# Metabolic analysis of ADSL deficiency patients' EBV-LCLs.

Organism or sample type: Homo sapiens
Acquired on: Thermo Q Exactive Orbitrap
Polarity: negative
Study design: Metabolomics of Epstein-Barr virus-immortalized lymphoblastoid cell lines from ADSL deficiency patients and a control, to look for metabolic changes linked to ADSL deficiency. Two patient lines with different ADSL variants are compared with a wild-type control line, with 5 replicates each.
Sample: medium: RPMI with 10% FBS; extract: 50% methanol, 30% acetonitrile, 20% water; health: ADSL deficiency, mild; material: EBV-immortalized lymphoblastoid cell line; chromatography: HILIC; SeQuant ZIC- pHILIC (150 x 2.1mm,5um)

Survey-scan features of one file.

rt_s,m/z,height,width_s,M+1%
78,772.530,5.5e5,14,-
78,750.546,5.0e5,20,39
78,738.511,3.0e5,13,56
78,319.232,3.0e5,10,-
78,894.589,2.9e5,18,63
78,673.483,2.0e5,24,41
78,327.233,1.8e5,10,-
78,322.166,1.6e5,10,-
78,534.490,1.5e5,14,-
78,688.494,1.5e5,16,-
78,327.149,1.4e5,9,-
78,307.195,1.1e5,8,-
78,387.186,1.0e5,10,-
78,826.563,1.0e5,22,-
78,802.565,9.6e4,14,-
78,644.600,8.5e4,8,-
78,390.269,6.6e4,8,-
79,868.573,6.2e5,19,52
79,716.525,4.8e5,19,39
79,321.221,3.6e5,9,-
79,866.558,3.5e5,19,52
79,536.506,3.3e5,13,42
79,279.128,2.4e5,9,-
79,780.540,1.5e5,19,-
79,355.322,1.4e5,11,-
79,840.540,1.3e5,19,-
79,805.581,1.3e5,20,-
79,369.302,1.3e5,10,-
79,699.499,1.1e5,24,-
79,854.594,1.1e5,19,-
79,329.249,1.1e5,18,-
79,333.208,1.1e5,13,-
79,852.578,1.1e5,20,-
79,535.494,1.0e5,9,-
79,251.149,1.0e5,20,-
79,365.343,9.1e4,8,-
79,307.265,8.6e4,13,-
79,730.539,8.1e4,6,-
79,298.047,6.6e4,28,-
81,870.588,6.3e5,23,54
81,842.557,5.9e5,19,-
81,872.604,4.7e5,18,46
81,640.401,4.0e5,10,47
81,313.079,3.1e5,15,-
81,714.509,2.4e5,16,38
81,297.244,2.4e5,11,-
81,874.618,2.1e5,23,-
81,299.260,1.8e5,13,-
81,269.249,1.8e5,14,-
81,125.899,1.7e5,16,-
81,281.143,1.6e5,13,-
81,96.958,1.4e5,9,-
81,79.956,1.3e5,9,-
81,777.564,1.3e5,11,-
81,235.134,1.1e5,16,-
81,698.559,8.8e4,14,-
81,721.503,8.2e4,11,-
81,373.169,8.2e4,8,-
81,240.059,7.6e4,16,-
81,668.433,7.0e4,6,-
81,91.179,6.9e4,13,-
81,355.286,6.7e4,6,-
81,265.102,6.4e4,6,-
81,323.169,6.3e4,5,-
81,91.177,6.3e4,10,-
82,844.572,6.8e5,19,51
82,251.096,5.0e5,8,-
82,209.086,4.6e5,8,-
82,241.218,4.5e5,9,15
82,185.082,4.3e5,13,-
82,271.228,3.0e5,10,-
82,213.186,2.4e5,10,-
82,253.218,2.4e5,75,-
82,896.604,2.1e5,19,47
82,740.525,2.0e5,15,49
82,816.542,1.7e5,14,-
82,311.100,1.7e5,10,-
82,207.139,1.7e5,11,-
82,388.156,1.5e5,11,-
82,806.593,1.4e5,20,-
82,279.161,1.4e5,14,-
82,508.475,1.3e5,11,-
82,221.155,1.3e5,16,-
82,860.604,1.2e5,20,-
82,248.080,1.2e5,8,-
82,830.593,1.1e5,15,-
82,256.192,1.0e5,9,-
82,114.936,1.0e5,96,-
82,373.046,9.9e4,9,-
82,367.216,8.3e4,10,-
82,762.546,7.9e4,23,-
82,295.228,7.8e4,16,-
82,359.208,7.7e4,6,-
82,307.157,7.5e4,8,-
82,341.270,6.8e4,9,-
82,858.588,6.6e4,8,-
83,239.060,6.3e5,18,-
83,806.557,4.0e5,18,51
83,788.521,2.3e5,16,-
83,804.578,2.1e5,22,-
